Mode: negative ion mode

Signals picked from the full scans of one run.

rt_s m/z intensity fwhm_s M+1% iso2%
57 242.076 3.8e2 2 - -
57 782.196 3.5e2 2 - -
57 209.064 3.3e2 2 - -
57 337.074 2.8e2 2 - -
57 379.081 2.5e2 2 - -
57 179.055 1.9e2 3 - -
57 1004.213 1.7e2 3 - -
57 175.024 1.7e2 3 - -
57 438.039 1.6e2 3 - -
57 845.272 1.1e2 2 - -
57 606.069 1.1e2 6 - -
57 452.031 1.1e2 2 - -
57 913.261 9.1e1 2 - -
57 267.071 7.5e1 3 - -
57 892.204 6.8e1 2 - -
57 473.149 6.5e1 3 - -
57 376.036 6.3e1 2 - -
57 135.921 4.6e1 3 - -
57 436.038 7.5e2 3 - -
57 540.045 2.8e2 2 - -
57 503.160 2.5e2 2 - -
57 760.077 1.1e2 3 - -
57 323.028 9.9e1 3 - -
57 280.032 5.8e1 3 - -
57 571.964 4.9e1 3 - -
58 955.074 1.5e2 5 - -
58 638.024 5.5e1 2 - -
58 525.965 5.0e1 6 - -
59 133.013 2.4e2 8 - -
59 115.002 1.4e2 10 - -
59 577.987 5.8e1 5 - -
59 603.005 5.7e1 4 - -
60 523.960 1.6e2 9 - -
61 659.882 5.1e1 8 - -
62 602.996 5.5e1 8 - -
62 606.063 4.8e1 4 - -
70 503.156 1.1e2 6 21 -
75 359.998 6.7e1 6 - -
76 358.994 8.6e1 6 - -
78 422.028 8.7e1 4 - -
79 523.956 5.6e1 6 - -
79 605.182 4.3e1 3 - -
80 337.076 1.4e2 4 21 -
81 391.045 9.7e1 2 - -
81 392.040 4.3e1 5 - -
83 787.031 6.2e1 5 - -
84 755.015 5.2e1 4 - -
85 359.020 3.2e2 6 - -
85 360.014 2.9e2 10 - -
86 748.033 6.1e1 5 - -
86 456.953 4.4e1 11 - -
86 755.021 4.2e1 3 - -
87 359.010 3.7e2 5 - -
87 1054.152 5.7e1 9 - -
87 344.030 1.1e2 10 - -
87 457.965 6.7e1 6 - -
88 703.060 5.5e1 8 - -
88 651.111 4.2e1 5 - -
88 306.073 6.2e2 8 15 -
88 733.071 1.3e2 8 33 33
88 254.077 1.1e2 9 14 -
88 128.035 6.9e1 7 - -
88 288.068 6.5e1 6 - -
89 666.069 1.3e2 7 - -
89 667.073 9.8e1 7 54 -
89 1084.162 8.4e1 9 - -
89 143.045 6.3e1 8 - -
89 210.088 5.9e1 6 - -
89 288.062 4.9e1 5 - -
89 179.048 4.6e1 4 - -
89 338.068 4.6e1 6 - -
91 816.030 6.5e1 13 - -
92 1051.149 4.8e1 4 - -
93 540.052 2.2e2 6 26 -
93 137.008 4.3e1 36 - -
97 438.034 7.8e1 7 - -
98 436.038 4.1e2 8 22 -
98 755.010 6.0e1 7 - -
100 361.027 5.7e1 8 - -
100 799.990 7.2e1 5 - -
101 359.028 4.3e2 11 - -
101 360.022 3.6e2 12 - -
101 785.023 2.2e2 13 32 39
101 755.020 7.2e1 10 - -
102 358.014 2.0e3 12 - -
102 526.945 5.7e1 6 - -
102 769.052 4.5e1 8 - -
103 259.014 8.3e1 4 - -
103 332.006 5.9e1 4 - -
104 390.033 8.5e2 21 17 6
104 777.079 9.2e1 4 25 -
104 799.053 8.3e1 4 - -
104 135.972 4.7e1 7 - -
104 538.910 4.5e1 5 - -
104 388.017 3.1e3 28 - -
104 815.033 3.5e2 7 29 31
104 829.987 1.2e2 7 35 27
104 259.010 7.1e1 8 - -
104 801.023 7.0e1 5 - -
105 389.036 1.0e3 18 - -
105 556.956 6.7e1 8 - -
110 330.118 6.1e1 4 - -
112 352.009 5.8e1 4 - -
112 763.209 1.1e2 3 - -
113 664.056 8.1e1 3 - -
114 611.138 7.3e2 4 - -
114 613.141 1.1e2 5 - -
114 180.065 6.8e1 4 - -
114 665.057 7.0e1 5 - -
115 513.138 7.1e1 6 - -
115 326.110 5.8e1 3 - -
118 612.153 5.8e1 4 - -
118 645.180 4.7e1 5 - -
118 515.163 1.1e2 4 - -
119 763.210 1.1e2 4 - -
120 137.006 5.1e1 8 - -
120 450.050 1.2e3 4 21 18
120 386.066 5.2e1 3 - -
121 647.203 1.1e2 4 34 -
121 647.196 1.4e2 4 22 -
123 130.086 4.2e1 3 - -
124 685.182 5.7e1 5 - -
125 137.010 5.3e1 4 10 -
127 402.050 4.1e2 4 16 -
127 403.050 6.5e1 4 - -
129 137.008 4.8e1 13 - -
131 340.124 1.1e2 2 - -
132 436.036 7.3e1 5 15 -
133 303.074 7.9e1 2 - -
135 470.957 1.5e2 3 - -
135 783.043 4.2e2 6 31 -
135 770.050 9.3e1 2 - -
135 771.047 8.7e1 5 - -
135 719.041 5.6e1 6 - -
135 1169.061 5.0e1 4 - -
136 1156.090 9.3e1 4 44 -
136 745.083 3.6e3 4 26 24
136 373.019 3.4e3 3 - -
136 451.993 3.4e3 4 13 15
136 374.022 3.3e3 4 9 -
136 825.043 1.1e3 3 30 31
136 665.131 6.8e2 4 28 23
136 130.032 5.6e2 4 7 5
136 259.009 5.4e2 3 - -
136 1118.140 3.7e2 3 34 38
136 373.261 2.9e2 3 - -
136 531.955 2.5e2 3 - -
136 905.003 1.6e2 3 33 -
136 1142.096 1.5e2 5 44 39
136 373.608 1.5e2 2 - -
136 1119.131 1.4e2 5 100 -
136 320.959 1.1e2 3 - -
136 828.037 8.8e1 3 - -
136 1252.022 6.6e1 3 - -
136 533.951 6.6e1 3 - -
136 1180.063 6.0e1 3 59 -
136 1571.160 5.5e1 2 - -
137 372.629 2.5e3 3 - -
137 372.488 2.3e3 4 - -
137 372.325 1.1e3 2 - -
137 1172.055 9.3e2 5 60 53
137 1171.051 6.9e2 4 - -
137 374.596 3.0e2 3 - -
137 274.988 3.0e2 5 - -
137 241.001 2.3e2 4 - -
137 290.983 1.7e2 3 - -
137 195.032 1.4e2 5 - -
137 1198.101 1.3e2 2 - -
137 209.991 1.2e2 4 - -
137 534.094 1.1e2 4 - -
137 227.022 1.1e2 4 - -
137 790.148 9.9e1 4 - -
137 878.960 9.1e1 4 - -
137 749.077 8.8e1 5 - -
137 895.954 8.7e1 3 - -
137 614.052 7.8e1 4 32 -
137 1545.092 7.6e1 4 - -
137 1170.070 7.5e1 4 - -
137 1178.048 6.1e1 6 - -
137 470.009 5.5e1 4 - -
137 1140.106 5.0e1 5 - -
137 1179.080 4.5e1 5 - -
137 373.429 4.2e1 3 - -
138 371.994 4.2e3 3 - -
138 877.950 9.0e1 4 - -
138 896.973 8.2e1 5 63 -
138 292.085 8.1e1 5 - -
138 194.010 7.2e1 4 - -
138 1515.141 5.9e1 4 - -
138 792.138 5.1e1 5 - -
138 797.997 9.7e2 6 29 30
138 769.051 3.1e2 6 27 -
139 1282.207 5.6e2 2 47 -
139 767.069 2.6e2 6 33 -
139 720.036 4.2e1 6 - -
139 909.155 7.0e2 3 41 27
139 248.848 6.7e1 5 - -
139 442.974 4.5e1 6 - -
140 442.963 5.2e1 4 - -
140 470.957 1.8e2 4 - -
141 536.111 3.2e2 4 26 -
143 418.079 8.3e1 3 - -
144 464.065 1.2e3 3 18 19
144 224.056 1.5e2 3 - -
146 208.061 8.0e1 2 - -
147 341.088 1.4e2 2 11 9
148 303.070 1.9e2 2 - -
148 404.066 6.8e1 4 - -
150 137.009 5.0e1 50 - -
151 450.055 7.6e1 3 - -
152 373.045 6.0e1 10 - -
152 309.064 7.0e1 2 - -
154 147.043 4.2e1 3 - -
155 406.026 7.6e2 2 17 16
155 479.039 2.9e2 3 28 -
155 463.044 2.6e2 3 - -
155 478.025 6.7e1 5 - -
155 477.027 1.9e2 4 - -
155 422.023 1.3e2 3 - -
159 382.098 1.2e2 4 - -
160 315.063 1.2e3 2 - -
160 316.076 2.3e2 4 26 -
161 450.054 2.7e2 2 16 -
161 466.048 8.2e1 3 - -
165 138.055 6.2e1 4 - -
167 504.083 6.5e1 3 - -
172 479.083 1.0e3 3 - -
172 480.081 9.6e2 2 - -
172 577.001 1.6e2 3 - -
178 387.057 8.1e2 3 - -
178 388.054 6.3e2 3 14 -
178 727.189 1.6e2 2 35 -
178 484.976 1.2e2 4 - -
181 322.093 4.8e1 3 - -
188 421.049 8.0e2 3 - -
188 422.042 7.8e2 3 17 -
188 436.037 6.3e2 4 17 18
188 518.961 1.3e2 3 - -
188 372.045 6.5e1 13 - -
188 508.094 2.3e2 2 - -
189 372.040 5.8e1 16 - -
190 323.129 9.0e2 3 - -
190 324.140 1.7e2 3 - -
190 377.056 4.4e1 3 - -
191 494.077 6.3e1 4 - -
192 285.060 2.9e2 3 11 -
193 161.079 6.8e1 3 - -
194 203.079 6.5e1 3 - -
198 551.172 1.0e2 4 - -
198 343.073 4.5e1 4 - -
202 591.017 2.6e2 2 - -
202 593.026 5.0e1 4 - -
203 494.095 3.3e3 3 - -
203 428.103 5.1e2 3 - -
203 985.212 3.8e2 2 - -
203 496.103 1.9e2 3 - -
203 1038.117 1.4e2 2 - -
203 1486.184 9.5e1 2 106 72
203 642.982 6.1e1 4 - -
203 448.045 2.9e3 3 - -
203 940.160 1.2e3 3 38 32
203 572.060 4.3e2 3 17 17
203 450.049 3.9e2 4 - -
203 993.071 3.0e2 3 43 36
203 860.206 2.3e2 2 - -
203 1442.140 1.5e2 2 75 -
203 290.986 1.0e2 3 - -
203 962.141 9.7e1 2 - -
203 964.128 9.6e1 3 - -
203 996.063 6.3e1 3 - -
203 545.019 5.2e1 5 - -
204 447.685 1.0e3 2 - -
204 815.152 7.0e2 3 38 22
204 895.110 6.0e2 3 38 25
204 447.549 4.2e2 2 - -
204 527.009 2.8e2 3 - -
204 388.071 2.2e2 3 - -
204 259.011 1.2e2 3 - -
204 1024.170 1.1e2 3 - -
204 1397.097 8.9e1 3 52 81
204 933.075 8.8e1 3 46 -
204 445.035 7.7e1 6 - -
204 576.105 7.0e1 3 - -
204 1020.106 6.4e1 2 - -
204 1396.088 6.0e1 3 - -
204 1092.045 5.2e1 2 62 -
204 813.145 4.7e1 3 - -
204 948.023 3.6e2 3 41 31
204 479.041 3.0e2 4 - -
204 917.090 1.5e2 3 - -
204 919.087 1.4e2 3 - -
204 481.046 6.7e1 2 - -
204 480.054 6.5e1 4 - -
204 248.848 6.2e1 5 - -
204 477.033 6.0e1 3 - -
205 463.047 1.5e2 5 24 -
205 545.968 1.7e2 3 - -
206 451.051 2.3e2 7 18 15
206 137.018 1.5e2 3 - -
206 385.114 9.2e1 3 - -
207 223.060 3.1e2 3 13 -
208 478.094 4.6e1 3 - -
210 160.040 4.7e1 3 - -
211 388.071 4.2e2 3 16 9
213 446.113 1.4e2 4 - -
213 449.053 4.2e1 4 - -
214 755.200 7.5e1 3 - -
223 508.095 1.7e2 5 - -
225 739.203 1.8e3 3 35 11
225 838.122 8.0e1 3 - -
228 435.065 5.6e2 3 - -
228 436.059 5.3e2 4 19 6
228 423.062 9.0e2 3 - -
228 450.055 6.9e2 4 19 18
228 424.058 5.9e2 3 16 6
228 520.976 1.4e2 2 29 -
229 137.008 5.1e1 15 - -
229 389.126 4.5e1 5 - -
229 862.100 4.2e1 3 - -
230 861.108 6.8e1 3 - -
230 224.068 6.5e1 3 - -
230 501.084 4.7e1 4 - -
230 205.046 8.3e2 3 - -
230 386.114 7.3e2 3 24 -
230 223.058 6.2e2 3 - -
230 530.034 3.5e2 4 - -
230 247.061 3.0e2 3 - -
230 531.038 2.0e2 4 - -
230 871.156 1.6e2 3 - -
230 551.179 1.4e2 6 37 7
230 1210.268 8.8e1 3 - -
230 473.091 5.7e1 4 - -
231 824.142 2.8e2 4 56 -
231 769.215 5.7e1 3 - -
231 528.030 4.6e1 3 - -
231 164.045 9.3e1 5 - -
231 265.071 7.9e1 4 - -
233 468.152 1.5e2 3 34 -
233 231.061 1.0e3 2 - -
233 232.071 1.9e2 3 - -
235 478.058 1.3e3 4 - -
235 479.058 9.0e2 3 18 42
235 575.976 1.7e2 3 30 -
235 955.131 6.9e1 3 49 -
235 861.161 5.9e1 2 - -
236 509.051 2.6e2 3 24 -
236 873.163 2.1e2 3 34 35
236 506.117 2.0e2 3 21 21
236 493.054 1.3e2 4 - -
237 389.124 1.3e2 3 - -
237 551.174 8.2e1 7 25 -
238 223.061 2.6e2 3 - -
239 385.109 1.1e3 3 19 -
239 609.145 3.0e2 3 27 -
239 205.050 2.7e2 3 - -
239 484.034 1.2e2 4 - -
239 247.061 1.1e2 3 - -
239 190.028 5.8e1 2 - -
239 681.239 1.2e2 4 - -
240 667.190 6.1e1 4 - -
241 431.188 4.5e2 3 - -
241 432.198 1.0e2 2 - -
241 386.193 7.7e1 3 - -
242 385.184 3.1e2 3 - -
242 484.101 1.4e2 3 - -
242 193.050 5.4e1 3 - -
243 369.082 3.3e2 3 18 -
248 551.172 6.2e1 3 - -
250 648.163 7.0e1 4 72 -
250 1341.334 6.3e1 4 68 36
250 369.083 2.0e2 3 16 -
250 352.101 7.5e1 3 - -
250 460.133 6.2e1 4 - -
251 659.117 9.0e1 5 - -
252 551.181 4.5e1 4 - -
256 593.144 3.0e3 4 29 -
256 692.065 1.3e2 5 - -
256 693.069 1.0e2 4 - -
256 647.066 5.0e1 5 - -
256 402.090 2.1e2 3 - -
256 322.092 1.2e2 4 - -
256 646.054 5.9e1 3 - -
257 915.282 5.9e1 3 38 -
257 420.035 9.3e1 3 - -
258 137.009 5.1e1 17 - -
259 581.180 5.7e1 4 - -
260 535.191 1.6e2 4 - -
261 436.074 3.0e2 3 23 -
262 753.223 2.7e2 3 39 -
263 530.110 7.0e1 4 - -
264 402.088 3.4e2 3 - -
268 797.318 9.9e1 3 - -
268 813.324 1.0e2 3 42 -
270 543.054 4.2e1 5 - -
271 477.055 2.4e3 3 24 17
271 446.044 5.6e2 4 - -
271 447.052 3.8e2 4 - -
271 480.064 3.1e2 3 25 -
271 509.052 7.5e1 3 - -
271 448.068 2.0e3 2 23 19
